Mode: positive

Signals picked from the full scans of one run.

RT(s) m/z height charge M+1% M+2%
210 141.963 4.2e1 - - -
210 391.192 1.4e1 - - -
211 186.959 3.0e1 - - -
211 111.021 2.2e1 - - -
211 158.006 1.6e1 - - -
211 112.960 6.1e0 - - -
211 130.970 4.4e1 - - -
211 115.967 1.0e1 - - -
211 100.509 8.1e0 - - -
213 259.111 2.4e1 - - -
213 111.025 1.6e1 - - -
213 163.099 5.0e1 - - -
213 594.806 4.8e1 - - -
213 233.984 2.5e1 - - -
213 379.067 2.1e1 - - -
213 403.233 1.0e1 - - -
213 447.241 7.8e0 - - -
214 334.046 4.6e1 - - -
214 439.192 3.0e1 - - -
214 145.939 8.1e0 - - -
215 585.156 4.3e1 - - -
215 597.151 3.0e1 - - -
215 695.088 1.4e1 - - -
215 1184.233 9.1e0 - - -
216 611.146 1.8e1 - - -
216 117.941 6.8e0 - - -
217 427.156 2.7e1 - - -
217 675.090 1.1e1 - - -
217 186.959 2.2e1 - - -
218 130.162 2.0e1 - - -
218 158.003 1.3e1 - - -
218 114.973 1.2e1 - - -
218 468.046 8.1e0 - - -
219 112.968 7.4e0 - - -
219 111.020 2.4e1 - - -
220 566.168 3.0e1 - - -
221 452.175 4.0e1 - - -
221 209.158 2.5e1 - - -
222 147.047 2.6e1 - - -
222 616.270 4.1e1 - - -
223 128.956 3.6e1 - - -
223 263.147 2.0e1 - - -
223 128.953 3.6e1 - - -
223 111.022 2.7e1 - - -
223 110.019 9.1e0 - - -
223 117.943 8.5e0 - - -
224 113.968 4.4e1 - - -
224 111.987 1.5e1 - - -
225 158.008 1.6e1 - - -
226 682.086 1.8e1 - - -
226 925.141 1.7e1 - - -
227 600.640 1.4e1 - - -
227 599.615 8.1e0 - - -
227 608.624 5.1e1 - - -
227 635.077 5.0e1 - - -
228 584.349 4.8e1 - - -
228 582.360 4.3e1 - - -
228 1183.294 2.6e1 - - -
228 585.764 2.6e1 - - -
228 1195.291 1.0e1 - - -
228 603.139 4.8e1 - - -
228 1796.366 3.9e1 - - -
228 675.100 2.0e1 - - -
228 610.114 1.2e1 - - -
229 1763.392 9.1e0 - - -
229 102.093 7.1e0 - - -
230 473.250 4.4e1 - - -
230 112.016 1.0e1 - - -
231 637.134 2.1e1 - - -
231 128.955 2.1e1 - - -
231 680.074 3.7e1 - - -
232 1198.223 3.7e1 - - -
232 310.043 1.1e1 - - -
233 600.616 2.0e1 - - -
233 310.036 1.3e1 - - -
233 591.613 3.1e1 - - -
233 851.175 2.9e1 - - -
234 479.160 2.7e1 - - -
235 227.165 2.2e1 - - -
236 263.143 1.1e1 - - -
237 436.172 3.4e1 - - -
237 154.995 9.1e0 - - -
237 141.961 3.6e1 - - -
237 112.014 1.0e1 - - -
237 759.194 9.1e0 - - -
238 583.158 2.5e1 - - -
238 177.058 1.8e1 - - -
238 552.307 4.8e1 - - -
239 640.277 4.1e1 - - -
239 130.005 7.1e0 - - -
240 355.072 1.9e1 - - -
240 697.195 7.5e0 - - -
240 130.969 3.9e1 - - -
240 155.074 1.2e1 - - -
240 102.093 1.0e1 - - -
241 442.137 4.2e1 - - -
241 112.021 9.3e0 - - -
242 127.077 3.4e1 - - -
243 592.120 5.4e1 - - -
243 587.142 5.0e1 - - -
243 603.125 3.1e1 - - -
243 708.080 1.9e1 - - -
243 1151.298 3.9e1 - - -
243 1185.230 3.6e1 - - -
243 591.619 3.0e1 - - -
244 569.191 4.0e1 - - -
245 728.202 5.4e1 - - -
246 113.964 2.7e1 - - -
246 612.166 5.2e1 - - -
246 141.962 2.9e1 - - -
246 1066.167 1.2e1 - - -
247 581.160 5.0e1 - - -
247 431.101 3.5e1 - - -
247 610.277 2.9e1 - - -
247 640.278 2.8e1 - - -
248 757.226 4.7e1 - - -
248 620.084 1.0e1 - - -
249 186.965 1.9e1 - - -
249 603.108 4.2e1 - - -
249 565.523 2.8e1 - - -
249 310.043 2.3e1 - - -
249 331.553 1.2e1 - - -
249 112.018 6.1e0 - - -
250 619.088 4.6e1 - - -
250 445.121 3.2e1 - - -
250 591.618 3.0e1 - - -
250 1153.288 1.6e1 - - -
250 594.123 1.8e1 - - -
251 667.086 1.4e1 - - -
252 128.952 2.3e1 - - -
252 177.115 8.1e0 - - -
252 159.106 4.8e1 - - -
252 1159.322 4.1e1 - - -
252 623.144 9.2e0 - - -
253 1189.328 5.4e1 - - -
253 1213.244 3.5e1 - - -
253 634.232 3.5e1 - - -
253 377.128 8.1e0 - - -
254 330.239 2.5e1 - - -
254 141.964 2.7e1 - - -
254 186.959 2.5e1 - - -
255 339.078 5.4e1 - - -
255 130.971 3.0e1 - - -
255 112.017 9.2e0 - - -
256 529.061 2.6e1 - - -
256 651.091 2.4e1 - - -
257 595.755 4.2e1 - - -
257 536.243 3.4e1 - - -
257 354.154 9.1e0 - - -
257 531.035 7.1e0 - - -
257 611.177 5.3e1 1 41 -
257 1245.248 3.8e1 - - -
257 633.123 3.6e1 - - -
258 636.252 5.5e1 - - -
258 600.144 1.5e1 - - -
258 650.089 3.9e1 - - -
258 918.365 1.4e1 - - -
259 279.175 2.8e1 - - -
259 694.096 1.8e1 - - -
259 569.134 1.4e1 - - -
259 788.230 1.2e1 - - -
260 787.248 2.4e1 - - -
260 130.967 4.8e1 - - -
260 141.962 3.3e1 - - -
261 580.193 3.2e1 - - -
261 128.955 3.0e1 - - -
261 593.151 4.1e1 - - -
261 110.018 1.1e1 - - -
262 741.199 2.0e1 - - -
262 115.968 1.0e1 - - -
262 100.510 8.1e0 - - -
262 426.026 4.3e1 - - -
262 472.035 3.1e1 - - -
263 202.092 3.7e1 - - -
263 772.218 2.6e1 - - -
264 484.237 4.6e1 - - -
264 225.149 1.4e1 - - -
264 647.165 5.1e1 - - -
264 143.112 2.1e1 - - -
265 1873.532 4.4e1 - - -
265 1927.422 3.4e1 - - -
265 623.744 1.5e1 - - -
265 663.134 3.9e1 - - -
265 820.233 1.8e1 - - -
265 1464.298 1.8e1 - - -
266 219.108 4.7e1 - - -
266 657.168 2.3e1 - - -
266 111.985 1.2e1 - - -
267 518.225 3.1e1 - - -
267 155.032 1.3e1 - - -
267 158.007 2.0e1 - - -
268 804.444 5.3e1 - - -
268 804.768 3.4e1 - - -
268 141.960 2.9e1 - - -
268 186.964 2.8e1 - - -
268 613.160 1.2e1 - - -
269 737.415 4.3e1 - - -
269 737.760 2.7e1 - - -
269 339.082 1.5e1 - - -
270 130.970 4.1e1 - - -
270 783.214 2.5e1 - - -
270 211.099 1.2e1 - - -
270 598.161 1.1e1 - - -
270 100.505 8.1e0 - - -
271 114.976 8.6e0 - - -
271 597.173 4.8e1 - - -
272 566.160 3.9e1 - - -
272 332.224 4.8e1 - - -
273 511.177 1.2e1 - - -
273 677.238 9.1e0 - - -
273 423.134 2.9e1 - - -
274 141.965 3.9e1 - - -
274 819.231 2.0e1 - - -
275 186.957 2.7e1 - - -
275 449.110 8.1e0 - - -
276 102.092 7.1e0 - - -
276 302.214 3.8e1 - - -
276 110.022 1.3e1 - - -
277 128.956 4.0e1 - - -
277 565.168 3.8e1 - - -
277 251.098 7.1e0 - - -
278 401.172 7.1e0 - - -
279 670.174 4.7e1 - - -
279 358.143 3.9e1 - - -
279 626.203 3.5e1 - - -
279 186.962 2.5e1 - - -
279 143.960 7.6e0 - - -
280 137.060 1.3e1 - - -
280 102.012 7.1e0 - - -
280 141.966 3.9e1 - - -
281 111.020 4.1e1 - - -
281 115.969 1.2e1 - - -
281 139.999 7.1e0 - - -
282 565.159 2.9e1 - - -
282 851.283 2.0e1 - - -
282 112.020 1.5e1 - - -
283 533.203 8.1e0 - - -
284 100.510 1.1e1 - - -
284 111.118 7.5e0 - - -
284 186.963 2.5e1 - - -
284 699.408 1.7e1 - - -
284 111.986 1.3e1 - - -
284 110.020 1.1e1 - - -
285 832.239 3.1e1 - - -
285 566.164 8.1e0 - - -
285 698.732 2.2e1 3 124 -
285 159.966 9.1e0 - - -
286 344.257 3.8e1 - - -
286 443.184 7.8e0 - - -
286 771.239 1.7e1 - - -
286 425.186 7.1e0 - - -
287 128.954 4.2e1 - - -
287 141.965 4.1e1 - - -
287 235.181 7.1e0 - - -
287 607.170 1.4e1 - - -
288 158.008 1.3e1 - - -
289 596.182 4.3e1 - - -
289 110.017 8.1e0 - - -
289 207.073 3.8e1 - - -
289 758.373 1.5e1 - - -
290 839.185 2.6e1 - - -
290 500.270 2.5e1 - - -
290 858.139 1.4e1 - - -
290 820.713 1.0e1 - - -
290 428.080 4.4e1 - - -
290 678.087 4.1e1 - - -
290 799.527 1.4e1 - - -
290 829.682 1.3e1 - - -
290 853.154 9.1e0 - - -
291 833.223 5.4e1 - - -
291 1573.449 4.4e1 - - -
292 1625.369 4.9e1 - - -
292 812.680 3.8e1 2 98 -
292 1627.378 2.6e1 - - -
292 793.203 5.3e1 - - -
292 797.683 3.6e1 - - -
292 827.136 3.2e1 - - -
292 794.177 2.9e1 - - -
292 870.123 1.2e1 - - -
293 1594.350 4.2e1 - - -
293 413.077 2.8e1 - - -
293 871.155 1.3e1 - - -
293 947.288 8.1e0 - - -
293 648.090 3.3e1 - - -
293 785.212 3.0e1 - - -
294 159.970 1.1e1 - - -
294 154.990 7.1e0 - - -
295 578.172 4.4e1 - - -
295 851.271 3.7e1 - - -
295 597.181 2.0e1 - - -
296 171.990 1.1e1 - - -
296 115.962 1.3e1 - - -
296 112.021 1.2e1 - - -
296 373.137 9.1e0 - - -
297 113.964 4.1e1 - - -
297 788.259 9.1e0 - - -
297 102.091 9.1e0 - - -
298 355.125 5.4e1 - - -
298 128.957 4.6e1 - - -
298 325.111 1.3e1 - - -
299 672.212 4.3e1 - - -
299 158.005 1.3e1 - - -
299 112.015 1.7e1 - - -
300 831.241 2.1e1 - - -
300 169.985 9.5e0 - - -
300 189.094 4.3e1 - - -
300 515.198 2.5e1 - - -
302 569.817 4.3e1 1 10 -
302 625.292 3.1e1 - - -
302 570.330 1.8e1 - - -
303 655.193 3.7e1 - - -
303 708.105 2.2e1 - - -
303 114.973 9.1e0 - - -
303 361.169 8.1e0 - - -
304 110.021 1.5e1 - - -
305 1071.363 1.1e1 - - -
305 347.082 3.1e1 - - -
306 307.110 4.0e1 - - -
306 127.044 2.3e1 - - -
306 456.246 1.8e1 - - -
306 629.174 6.1e0 - - -
306 743.218 2.8e1 - - -
306 163.065 2.4e1 - - -
307 100.510 1.4e1 - - -
308 177.058 1.4e1 - - -
308 111.022 3.4e1 - - -
308 416.276 2.8e1 - - -
308 100.514 7.1e0 - - -
309 182.986 1.2e1 - - -
309 128.954 4.1e1 - - -
309 113.965 3.8e1 - - -
309 111.987 1.1e1 - - -
310 110.019 1.3e1 - - -
310 112.020 1.2e1 - - -
310 102.091 7.1e0 - - -
311 640.203 4.2e1 - - -
311 608.176 2.6e1 - - -
311 477.293 2.4e1 - - -
311 158.006 1.5e1 - - -
312 624.288 1.4e1 - - -
312 579.185 8.8e0 - - -
312 141.964 3.5e1 - - -
312 114.971 7.6e0 - - -
313 503.197 3.4e1 - - -
313 351.076 3.1e1 - - -
313 172.001 9.1e0 - - -
314 538.245 1.0e1 - - -
314 105.036 4.8e1 - - -
314 117.938 7.1e0 - - -
315 112.015 1.9e1 - - -
315 409.156 7.1e0 - - -
316 829.189 3.1e1 - - -
316 833.242 8.1e0 - - -
316 634.084 1.3e1 - - -
317 1040.177 3.3e1 1 79 -
317 589.083 2.2e1 - - -
317 391.205 9.1e0 - - -
317 1530.305 4.9e1 - - -
317 522.253 4.5e1 - - -
317 1477.392 3.0e1 - - -
317 636.040 1.5e1 - - -
317 1996.957 1.2e1 - - -
318 757.206 5.4e1 - - -
318 592.059 5.0e1 - - -
318 1530.344 3.7e1 - - -
318 1017.269 3.1e1 - - -
318 633.081 2.4e1 - - -
318 748.252 9.1e0 - - -
318 771.226 3.3e1 - - -
318 1532.297 2.6e1 - - -
318 758.199 2.1e1 - - -
319 301.072 3.2e1 - - -
319 999.250 1.6e1 - - -
319 546.040 1.1e1 - - -
319 677.223 1.5e1 - - -
319 179.145 1.3e1 - - -
320 1008.165 3.1e1 - - -
320 112.017 1.9e1 - - -
320 351.070 2.7e1 - - -
320 536.271 9.1e0 - - -
321 191.145 2.5e1 - - -
321 802.232 2.1e1 - - -
321 112.957 1.2e1 - - -
321 159.965 1.1e1 - - -
322 803.229 1.4e1 - - -
324 169.982 1.5e1 - - -
324 171.996 8.1e0 - - -
325 110.017 1.6e1 - - -
326 186.964 2.8e1 - - -
326 159.971 1.1e1 - - -
326 186.960 3.3e1 - - -
326 115.963 1.1e1 - - -
327 492.129 1.9e1 - - -
327 111.985 1.9e1 - - -
327 283.158 1.9e1 - - -
327 100.510 1.3e1 - - -
327 802.232 1.2e1 - - -
328 392.256 3.3e1 - - -
328 130.007 9.1e0 - - -
329 175.153 4.1e1 - - -
